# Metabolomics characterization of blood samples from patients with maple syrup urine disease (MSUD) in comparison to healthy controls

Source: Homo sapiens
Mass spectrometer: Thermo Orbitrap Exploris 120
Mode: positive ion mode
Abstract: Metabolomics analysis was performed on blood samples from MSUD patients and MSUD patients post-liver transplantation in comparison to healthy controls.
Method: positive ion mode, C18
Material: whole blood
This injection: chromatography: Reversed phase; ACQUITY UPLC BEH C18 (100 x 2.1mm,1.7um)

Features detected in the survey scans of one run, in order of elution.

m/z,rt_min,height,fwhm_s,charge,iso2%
157.122,6.52,1.4e6,11,-,-
297.289,6.53,1.2e7,2,-,-
316.320,6.53,4.0e6,3,-,-
705.525,6.53,7.2e6,7,-,-
228.196,6.53,5.0e6,4,-,-
167.143,6.54,4.1e6,5,-,-
223.205,6.54,3.0e6,5,-,-
581.399,6.54,2.7e6,4,-,-
303.057,6.54,2.3e6,5,-,-
111.117,6.54,2.3e6,6,-,-
97.101,6.54,2.2e6,9,-,-
72.045,6.54,2.0e6,2,-,-
330.246,6.54,2.0e6,6,-,-
72.046,6.54,2.0e6,6,-,-
156.138,6.55,1.4e7,5,-,-
304.261,6.55,1.1e7,5,1,-
153.127,6.55,5.2e6,5,-,-
125.096,6.55,4.5e6,5,-,-
205.195,6.55,4.0e6,4,-,-
195.174,6.55,3.9e6,5,-,-
264.268,6.55,3.3e6,6,-,-
452.312,6.55,3.1e6,5,-,-
551.319,6.55,2.6e6,3,-,-
143.126,6.55,2.3e6,14,-,-
769.497,6.55,1.6e6,5,-,-
149.132,6.56,1.1e7,4,-,-
128.107,6.56,1.1e7,6,-,-
70.569,6.56,9.4e6,5,-,-
177.164,6.56,6.7e6,4,-,-
191.179,6.56,6.2e6,4,-,-
70.570,6.56,5.4e6,5,-,-
240.268,6.56,5.2e6,4,-,-
281.031,6.56,4.0e6,7,-,-
283.535,6.56,3.4e6,7,-,-
86.060,6.56,3.1e6,4,-,-
198.221,6.56,3.1e6,3,-,-
70.821,6.56,2.0e6,5,-,-
83.049,6.56,1.8e6,5,-,-
482.323,6.57,1.2e7,3,1,-
135.117,6.57,1.1e7,5,-,-
481.349,6.57,6.2e6,3,-,-
111.081,6.57,5.5e6,4,-,-
97.065,6.57,5.2e6,7,-,-
504.305,6.57,3.7e6,4,-,-
209.190,6.57,3.5e6,5,-,-
70.820,6.57,2.1e6,6,-,-
768.492,6.57,3.5e6,7,-,-
299.305,6.57,2.9e6,3,-,-
142.159,6.57,2.5e6,14,-,-
458.383,6.58,4.5e6,8,1,-
678.505,6.58,2.5e6,6,-,-
465.354,6.59,4.5e6,11,-,-
291.268,6.59,3.0e6,3,-,-
735.571,6.59,2.4e6,11,-,-
251.161,6.59,1.6e6,6,-,-
270.279,6.60,1.4e7,3,1,-
756.553,6.60,1.0e7,7,1,-
397.279,6.60,8.5e6,78,-,-
565.363,6.60,4.8e6,2,-,-
726.503,6.60,3.2e6,9,1,-
441.357,6.60,2.7e6,4,-,-
540.534,6.60,2.5e6,7,-,-
581.338,6.60,2.0e6,2,-,-
788.608,6.60,1.4e6,5,-,-
90.055,6.60,1.3e6,32,-,-
456.324,6.60,1.2e6,4,-,-
379.281,6.60,8.1e6,2,1,-
782.566,6.60,7.3e6,23,-,-
357.299,6.60,2.8e6,4,-,-
334.310,6.60,2.7e6,2,-,-
754.532,6.60,2.4e6,2,-,-
413.319,6.60,2.0e6,2,-,-
127.112,6.60,1.7e6,12,-,-
224.201,6.60,1.5e6,3,-,-
517.370,6.60,1.3e6,7,-,-
778.534,6.61,2.6e6,9,-,-
282.239,6.61,2.3e6,3,-,-
166.086,6.61,2.0e6,3,-,-
296.258,6.61,1.9e6,9,-,-
110.020,6.61,1.7e6,11,-,-
708.648,6.61,1.7e6,4,-,-
222.518,6.61,9.3e5,7,-,-
734.568,6.62,4.8e6,13,-,-
249.185,6.62,2.2e6,10,-,-
320.255,6.62,2.2e6,11,-,-
223.154,6.62,1.6e6,19,-,-
147.117,6.62,8.0e5,4,-,-
296.295,6.63,6.6e6,4,1,-
161.096,6.63,1.4e6,7,-,-
772.524,6.63,1.1e6,7,-,-
382.203,6.64,1.0e6,2,-,-
453.343,6.64,9.6e5,3,-,-
282.293,6.64,7.1e6,4,-,-
488.310,6.64,2.2e6,3,-,-
167.154,6.64,1.7e6,4,-,-
227.175,6.64,1.3e6,19,-,-
158.154,6.64,1.1e6,17,-,-
242.247,6.64,1.0e6,3,-,-
103.095,6.65,1.9e6,6,-,-
140.115,6.65,1.4e6,11,-,-
102.124,6.66,2.5e6,5,-,-
798.539,6.66,2.3e6,13,-,-
509.278,6.66,1.7e6,7,-,-
574.400,6.66,1.1e6,3,-,-
404.364,6.66,1.0e6,6,-,-
209.081,6.67,1.0e7,3,-,-
121.028,6.67,5.2e6,2,-,-
191.070,6.67,4.9e6,4,-,-
167.034,6.67,4.7e6,3,-,-
454.291,6.67,4.4e6,4,1,-
492.403,6.67,3.6e6,2,-,-
190.050,6.67,3.1e6,2,-,-
478.389,6.67,3.0e6,3,-,-
803.541,6.67,2.3e6,2,-,-
280.162,6.67,1.7e6,5,-,-
139.039,6.67,1.5e6,2,-,-
565.566,6.67,1.1e7,3,1,-
325.321,6.67,3.9e6,3,-,-
643.526,6.67,2.4e6,6,1,-
410.165,6.67,1.9e6,6,-,-
581.399,6.67,1.9e6,3,-,-
344.352,6.67,1.7e6,2,-,-
638.570,6.67,1.6e6,2,-,-
839.634,6.67,1.4e6,2,-,-
487.296,6.67,1.3e6,4,-,-
388.182,6.67,1.3e6,8,-,-
230.248,6.67,8.7e5,4,-,-
356.264,6.68,1.3e7,48,1,-
593.596,6.68,1.1e7,3,1,-
619.612,6.68,1.0e7,3,1,-
339.237,6.68,9.0e6,74,1,-
275.272,6.68,7.1e6,4,1,-
297.101,6.68,4.8e6,4,1,-
783.570,6.68,3.8e6,15,-,-
90.977,6.68,2.7e6,6,-,-
388.341,6.68,2.6e6,2,-,-
477.391,6.68,2.2e6,8,-,-
331.145,6.68,2.1e6,9,-,-
323.294,6.68,2.0e6,11,-,-
404.206,6.68,1.9e6,8,-,-
449.323,6.68,1.8e6,4,-,-
118.086,6.68,1.7e6,23,-,-
83.050,6.68,1.7e6,9,-,-
77.576,6.68,1.4e6,4,-,-
281.138,6.68,1.3e6,4,-,-
103.134,6.68,1.1e6,6,-,-
449.533,6.68,8.1e5,8,-,-
409.270,6.69,5.3e6,3,-,-
101.060,6.69,2.8e6,2,-,-
332.292,6.69,2.5e6,4,-,-
806.567,6.69,1.6e6,8,-,-
77.578,6.69,1.2e6,3,-,-
88.097,6.69,1.1e6,10,-,-
336.325,6.70,8.4e6,3,1,-
589.565,6.70,2.5e6,5,-,-
103.125,6.70,2.1e6,25,-,-
381.297,6.70,1.9e6,3,-,-
335.218,6.70,1.6e6,7,-,-
433.240,6.70,1.3e6,27,-,-
111.044,6.70,1.1e6,3,-,-
131.085,6.70,1.0e6,6,-,-
79.042,6.70,9.3e5,11,-,-
116.071,6.71,1.9e6,55,-,-
409.328,6.71,1.6e6,3,-,-
249.157,6.71,1.5e6,28,-,-
213.204,6.71,9.6e5,2,-,-
319.299,6.71,1.8e6,2,-,-
188.070,6.71,1.4e6,9,-,-
283.151,6.71,1.3e6,9,-,-
407.276,6.71,1.3e6,9,-,-
138.906,6.71,1.1e6,14,-,-
824.555,6.71,1.0e6,5,-,-
283.369,6.71,9.0e5,5,-,-
302.245,6.72,1.3e6,10,-,-
562.538,6.72,1.3e6,7,-,-
149.096,6.72,1.2e6,7,-,-
504.341,6.72,9.4e5,2,-,-
82.066,6.73,1.1e7,7,1,-
784.576,6.73,1.6e6,7,-,-
482.359,6.73,1.2e6,3,-,-
329.193,6.73,7.7e5,13,-,-
182.985,6.74,2.8e6,18,-,-
85.078,6.74,1.3e6,19,-,-
88.114,6.74,1.2e6,2,-,-
151.073,6.74,1.1e6,26,-,-
432.279,6.74,8.0e5,4,-,-
242.247,6.74,7.8e5,6,-,-
419.314,6.75,1.4e6,9,-,-
317.114,6.75,1.0e6,11,-,-
266.243,6.75,9.6e5,4,-,-
225.196,6.75,8.9e5,4,-,-
207.099,6.75,8.1e5,11,-,-
298.310,6.75,1.8e6,3,-,-
367.335,6.75,1.6e6,4,-,-
507.317,6.75,1.1e6,4,-,-
401.341,6.76,7.3e6,3,1,-
276.122,6.76,1.4e6,31,-,-
151.035,6.77,2.0e6,24,-,-
441.297,6.77,1.8e6,5,-,-
468.335,6.77,1.0e6,5,-,-
139.988,6.77,1.0e6,12,-,-
282.313,6.77,9.2e5,3,-,-
465.370,6.77,8.7e5,2,-,-
154.042,6.78,8.2e6,13,-,-
524.370,6.78,4.8e6,5,1,-
170.066,6.78,1.7e6,17,-,-
198.862,6.78,1.2e6,15,-,-
282.250,6.78,1.1e6,4,-,-
184.073,6.78,1.0e6,4,-,-
184.985,6.78,9.3e5,15,-,-
285.289,6.78,8.3e5,5,-,-
106.086,6.78,8.1e5,10,-,-
241.221,6.78,4.7e6,17,-,-
546.352,6.78,3.4e6,4,1,-
102.124,6.78,2.6e6,8,-,-
562.326,6.78,2.0e6,5,-,-
111.020,6.78,1.2e6,8,-,-
107.967,6.79,6.2e6,8,-,-
653.439,6.79,3.5e6,3,1,-
691.396,6.79,3.4e6,3,1,-
675.422,6.79,2.0e6,5,-,-
766.534,6.79,1.8e6,8,-,-
172.956,6.79,1.7e6,17,-,-
102.133,6.79,1.3e6,11,-,-
421.328,6.79,1.2e6,4,-,-
255.237,6.79,1.1e6,8,-,-
161.096,6.79,1.0e6,10,-,-
120.081,6.79,9.7e5,5,-,-
388.253,6.79,8.9e5,10,-,-
670.467,6.80,2.3e6,4,1,-
370.264,6.80,9.0e5,4,-,-
297.289,6.80,8.9e5,7,-,-
689.558,6.80,8.5e5,6,-,-
475.324,6.81,3.4e6,12,-,-
744.553,6.81,2.9e6,7,1,-
718.537,6.81,1.9e6,6,1,-
282.195,6.81,1.5e6,4,-,-
831.569,6.81,1.2e6,6,-,-
434.338,6.81,9.9e5,5,-,-
102.119,6.81,9.8e5,8,-,-
282.238,6.81,8.1e5,6,-,-
808.583,6.82,3.4e6,9,-,-
362.240,6.82,3.4e6,13,-,-
74.097,6.82,2.9e6,19,-,-
359.203,6.82,2.5e6,50,-,-
156.039,6.82,2.3e6,12,-,-
453.342,6.82,1.9e6,10,-,-
740.517,6.82,1.1e6,8,-,-
767.538,6.82,1.1e6,8,-,-
502.377,6.82,8.0e5,2,-,-
96.922,6.82,1.1e7,10,-,-
619.612,6.82,6.5e6,3,1,-
196.865,6.82,1.3e6,12,-,-
241.855,6.82,1.2e6,15,-,-
449.323,6.82,1.1e6,4,-,-
88.097,6.82,1.1e6,15,-,-
376.239,6.82,9.4e5,10,-,-
321.315,6.83,1.1e7,3,1,-
675.675,6.83,2.4e6,3,1,-
303.304,6.83,2.3e6,3,-,-
84.067,6.83,2.0e6,10,-,-
593.596,6.83,1.1e6,3,-,-
225.146,6.83,8.3e5,16,-,-
222.868,6.83,7.8e5,6,-,-
114.893,6.84,3.0e6,14,-,-
102.132,6.84,2.9e6,20,-,-
357.772,6.84,1.3e6,10,-,-
360.323,6.84,1.2e6,3,-,-
102.135,6.84,1.1e6,9,-,-
422.269,6.84,8.1e5,3,-,-
830.566,6.85,1.8e6,7,-,-
809.586,6.85,1.7e6,7,-,-
925.655,6.85,1.0e6,5,-,-
476.327,6.85,9.1e5,9,-,-
313.790,6.85,9.0e5,10,-,-
435.344,6.85,8.2e6,3,1,-
451.317,6.85,1.5e6,2,-,-
212.839,6.85,1.2e6,15,-,-
295.187,6.85,1.0e6,9,-,-
521.380,6.85,9.8e5,5,-,-
804.550,6.86,2.0e6,8,1,-
413.361,6.86,1.7e6,3,-,-
447.343,6.86,1.3e6,5,-,-
315.787,6.86,9.7e5,11,-,-
281.164,6.86,9.7e5,13,-,-
357.224,6.86,8.0e5,6,-,-
165.925,6.87,1.8e6,13,-,-
214.836,6.87,1.4e6,15,-,-
266.877,6.87,1.2e6,11,-,-
283.839,6.87,1.1e6,11,-,-
225.881,6.87,9.7e5,7,-,-
317.193,6.87,9.3e5,9,-,-
282.198,6.87,8.6e5,5,-,-
288.768,6.87,8.4e5,8,-,-
279.093,6.87,8.0e5,8,-,-
417.217,6.87,7.7e5,8,-,-
96.922,6.88,1.2e7,5,-,-
112.896,6.88,9.6e6,11,-,-
122.096,6.88,2.3e6,23,-,-
94.045,6.88,1.9e6,19,-,-
299.813,6.88,1.6e6,11,-,-
297.816,6.88,1.5e6,8,-,-
282.363,6.88,1.2e6,6,-,-
281.138,6.88,1.1e6,10,-,-
298.206,6.88,1.0e6,13,-,-
310.206,6.88,9.9e5,5,-,-
820.523,6.88,9.5e5,3,-,-
282.850,6.88,8.6e5,7,-,-
183.896,6.88,8.6e5,4,-,-
282.272,6.89,6.0e6,4,-,-
239.858,6.89,1.8e6,12,-,-
223.884,6.89,1.6e6,11,-,-
500.362,6.89,8.4e5,7,-,-
324.835,6.89,8.3e5,5,-,-
179.104,6.89,7.9e5,12,-,-
425.135,6.89,8.7e6,26,1,10
516.294,6.89,2.2e6,12,-,-
181.899,6.89,1.8e6,12,-,-
455.164,6.89,1.7e6,8,-,-
517.370,6.89,9.2e5,3,-,-
610.183,6.89,8.8e5,3,-,-
215.125,6.90,1.7e6,20,-,-
387.234,6.90,1.0e6,52,-,-
267.256,6.91,1.5e6,6,-,-
79.042,6.91,7.8e5,5,-,-
528.462,6.92,6.5e6,6,1,-
318.300,6.92,4.7e6,10,-,-
227.206,6.92,2.8e6,16,-,-
97.101,6.92,2.0e6,5,-,-
111.117,6.92,1.8e6,8,-,-
517.348,6.92,1.1e6,6,-,-
507.317,6.92,9.9e6,4,1,41
118.065,6.92,9.3e6,3,-,-
91.055,6.92,8.5e6,6,-,-
95.086,6.92,7.8e6,6,-,-
97.065,6.92,6.9e6,4,-,-
157.122,6.92,6.1e6,4,-,-
149.096,6.92,5.2e6,5,-,-
167.107,6.92,4.9e6,3,-,-
93.070,6.92,4.5e6,5,-,-
523.291,6.92,4.5e6,3,1,41
551.318,6.92,3.9e6,43,-,-
550.310,6.92,3.1e6,3,-,-
131.086,6.92,3.0e6,5,-,-
472.435,6.92,3.0e6,7,-,-
433.385,6.92,2.7e6,4,-,-
83.050,6.92,2.4e6,6,-,-
458.420,6.92,2.3e6,7,-,-
357.299,6.92,2.3e6,6,-,-
102.148,6.92,2.2e6,5,-,-
79.055,6.92,2.0e6,5,-,-
95.049,6.92,1.9e6,6,-,-
84.096,6.92,1.7e6,3,-,-
227.164,6.92,1.5e6,5,-,-
342.225,6.92,1.3e6,21,-,-
398.241,6.92,1.2e6,9,-,-
115.095,6.92,1.1e6,15,-,-
453.208,6.92,1.1e6,23,-,-
266.243,6.92,1.0e6,11,-,-
71.086,6.92,7.7e5,4,-,-
528.497,6.93,1.3e7,5,1,-
534.337,6.93,3.5e6,3,-,-
112.338,6.93,2.6e6,5,-,-
275.277,6.93,2.5e6,11,-,-
112.340,6.93,2.3e6,4,-,-
287.221,6.93,2.3e6,4,-,-
211.193,6.93,2.2e6,13,-,-
586.456,6.93,1.4e6,4,-,-
865.526,6.93,1.3e6,8,-,-
303.055,6.93,1.2e6,7,-,-
432.279,6.93,9.8e5,30,-,-
502.376,6.93,9.1e5,8,-,-
84.067,6.94,1.9e6,5,-,-
305.303,6.94,1.3e6,6,-,-
242.117,6.94,1.1e6,18,-,-
404.363,6.94,1.0e6,13,-,-
394.346,6.95,1.1e7,3,1,-
725.556,6.95,9.6e6,9,1,11
796.524,6.95,6.7e6,9,-,-
593.386,6.95,4.5e6,52,-,-
144.175,6.95,2.2e6,15,-,-
708.648,6.95,1.4e6,6,-,-
703.574,6.96,1.2e7,8,-,-
494.280,6.96,2.9e6,38,-,-
305.157,6.96,2.2e6,53,-,-
838.507,6.96,1.9e6,9,-,-
517.370,6.96,1.4e6,4,-,-
295.187,6.96,9.9e5,2,-,-
388.183,6.96,8.3e5,8,-,-
84.284,6.96,7.7e5,6,-,-
121.101,6.96,1.3e7,6,-,-
304.299,6.96,4.3e6,9,-,-
436.238,6.96,3.8e6,45,-,-
741.529,6.96,3.3e6,7,1,-
289.293,6.96,1.7e6,7,-,-
330.336,6.96,1.4e6,13,-,-
362.326,6.96,1.2e6,11,-,-
303.058,6.96,8.8e5,6,-,-
454.170,6.97,6.2e6,26,-,-
102.109,6.97,3.0e6,14,-,-
